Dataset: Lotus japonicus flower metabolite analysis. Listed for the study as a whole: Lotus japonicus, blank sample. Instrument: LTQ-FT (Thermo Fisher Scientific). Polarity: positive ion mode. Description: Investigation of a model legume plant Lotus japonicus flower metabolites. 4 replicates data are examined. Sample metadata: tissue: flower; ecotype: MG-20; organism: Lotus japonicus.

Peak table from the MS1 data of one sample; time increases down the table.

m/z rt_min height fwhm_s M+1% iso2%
630.134 32.06 1.7e4 8 90 -
656.219 32.06 9.5e3 10 - -
1223.364 32.06 4.4e3 7 - -
266.232 32.07 1.4e4 13 - -
611.133 32.07 5.3e3 7 - -
611.108 32.07 4.9e3 9 - -
611.089 32.07 3.2e3 9 - -
1306.272 32.09 7.5e3 10 - -
304.096 32.09 5.6e3 10 - -
1337.362 32.11 1.6e4 8 74 -
344.228 32.14 4.3e3 6 - -
284.206 32.14 4.2e3 6 - -
773.214 32.15 5.6e3 8 - -
945.267 32.17 1.5e4 12 - -
303.049 32.17 7.8e3 8 - -
465.072 32.18 5.3e3 6 - -
466.112 32.21 1.3e4 9 - -
510.160 32.21 1.2e4 9 - -
1013.149 32.21 1.1e4 10 - -
271.187 32.21 8.1e3 8 - -
1180.219 32.23 1.5e4 6 111 -
1415.278 32.23 7.5e3 7 - -
944.208 32.25 7.2e3 10 - -
946.249 32.26 1.6e4 9 - -
1393.298 32.26 1.3e4 7 - -
952.148 32.26 1.1e4 9 81 -
482.129 32.26 9.0e3 10 - -
946.274 32.26 7.9e3 12 - -
303.050 32.28 1.9e4 11 - -
549.055 32.28 1.2e4 13 - -
967.148 32.28 5.9e3 9 - -
465.135 32.28 2.5e3 7 - -
1280.352 32.29 1.1e4 6 - -
914.253 32.29 6.4e3 7 - -
487.075 32.31 6.1e3 15 - -
947.278 32.31 3.8e3 7 - -
932.208 32.37 1.7e4 10 52 -
630.244 32.37 1.0e4 7 - -
300.201 32.37 3.6e3 16 - -
294.263 32.39 2.0e4 25 - -
